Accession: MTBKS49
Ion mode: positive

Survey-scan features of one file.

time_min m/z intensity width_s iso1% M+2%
0.97 1049.093 7.0e1 6 - -
0.97 499.117 7.0e1 5 - -
0.97 781.131 7.0e1 5 - -
0.97 853.079 6.4e1 5 - -
0.97 559.123 6.0e1 5 - -
0.97 458.185 5.9e1 3 - -
0.97 194.083 5.7e1 4 - -
0.97 901.056 5.0e1 6 - -
0.97 1240.117 4.9e1 3 - -
0.97 668.182 4.8e1 5 - -
0.97 666.085 4.7e1 3 - -
0.97 539.109 4.6e1 5 - -
0.97 520.154 4.4e1 3 - -
0.98 132.049 1.9e2 6 - -
0.98 818.129 1.7e2 5 - -
0.98 599.132 1.6e2 6 - -
0.98 182.032 1.6e2 7 - -
0.98 664.121 1.6e2 7 - -
0.98 754.272 1.4e2 4 - -
0.98 899.069 1.4e2 4 - -
0.98 1101.169 1.4e2 6 - -
0.98 491.160 1.3e2 7 - -
0.98 128.054 1.2e2 6 - -
0.98 897.083 1.2e2 7 - -
0.98 117.073 1.2e2 9 - -
0.98 325.084 1.2e2 7 - -
0.98 541.123 1.1e2 6 - -
0.98 340.092 1.1e2 5 - -
0.98 543.112 1.0e2 6 - -
0.98 598.149 9.3e1 7 - -
0.98 527.110 9.2e1 5 - -
0.98 739.265 9.0e1 7 72 -
0.98 1082.205 8.9e1 4 - -
0.98 276.004 8.2e1 6 - -
0.98 875.109 8.0e1 3 - -
0.98 118.035 7.9e1 5 - -
0.98 1005.241 7.6e1 2 - -
0.98 820.112 7.5e1 7 - -
0.98 1087.188 7.3e1 5 - -
0.98 928.033 7.2e1 7 88 50
0.98 1374.096 7.0e1 6 - -
0.98 588.110 6.6e1 3 - -
0.98 191.103 6.3e1 9 - -
0.98 923.029 6.2e1 4 90 -
0.98 864.151 5.9e1 6 - -
0.98 1238.130 5.6e1 6 - -
0.98 922.025 5.1e1 7 - -
0.98 101.043 5.0e1 4 - -
0.98 136.080 4.2e1 4 - -
0.99 129.032 1.5e2 4 - -
0.99 601.175 9.9e1 3 - -
0.99 753.285 7.9e1 7 - -
0.99 462.180 7.9e1 7 - -
0.99 969.275 7.8e1 8 - -
0.99 162.076 7.1e1 7 - -
0.99 917.021 7.0e1 5 - -
0.99 1388.092 6.5e1 5 77 -
0.99 934.045 6.2e1 4 - -
0.99 638.056 6.1e1 4 - -
0.99 494.992 5.9e1 2 - -
0.99 178.036 5.7e1 7 - -
0.99 1392.056 5.6e1 5 - -
0.99 117.038 5.3e1 4 - -
0.99 919.042 5.3e1 8 - -
0.99 1291.362 4.4e1 5 - -
0.99 104.070 4.3e1 4 - -
1.00 956.972 1.6e2 3 - -
1.00 851.079 1.0e2 5 44 -
1.00 1064.080 9.8e1 7 103 80
1.00 1079.102 7.9e1 7 - -
1.00 958.976 7.5e1 6 - -
1.01 972.989 2.0e2 8 29 -
1.01 1063.090 1.2e2 7 - -
1.01 706.037 7.8e1 9 - -
1.01 1080.085 7.4e1 9 66 -
1.01 583.216 6.7e1 8 - -
1.01 114.104 4.8e1 6 - -
1.01 383.077 1.3e2 4 - -
1.01 682.995 7.8e1 3 - -
1.01 674.042 6.8e1 7 - -
1.01 957.987 6.4e1 5 - -
1.01 824.084 5.9e1 6 - -
1.01 672.029 5.8e1 3 - -
1.02 688.004 1.1e2 8 - -
1.02 497.980 8.4e1 6 - -
1.02 683.002 7.1e1 6 - -
1.02 668.041 5.5e1 7 - -
1.02 723.973 4.9e1 5 - -
1.02 734.039 4.1e1 5 - -
1.03 686.012 1.6e2 5 - -
1.03 304.152 1.1e2 14 - -
1.03 720.028 7.6e1 10 - -
1.03 689.016 5.7e1 6 - -
1.03 479.969 5.7e1 4 - -
1.03 626.035 5.1e1 5 - -
1.03 690.032 4.9e1 4 - -
1.03 184.021 4.8e1 7 - -
1.03 116.032 4.2e1 8 - -
1.04 495.975 1.9e2 12 - -
1.04 628.002 8.9e1 12 - -
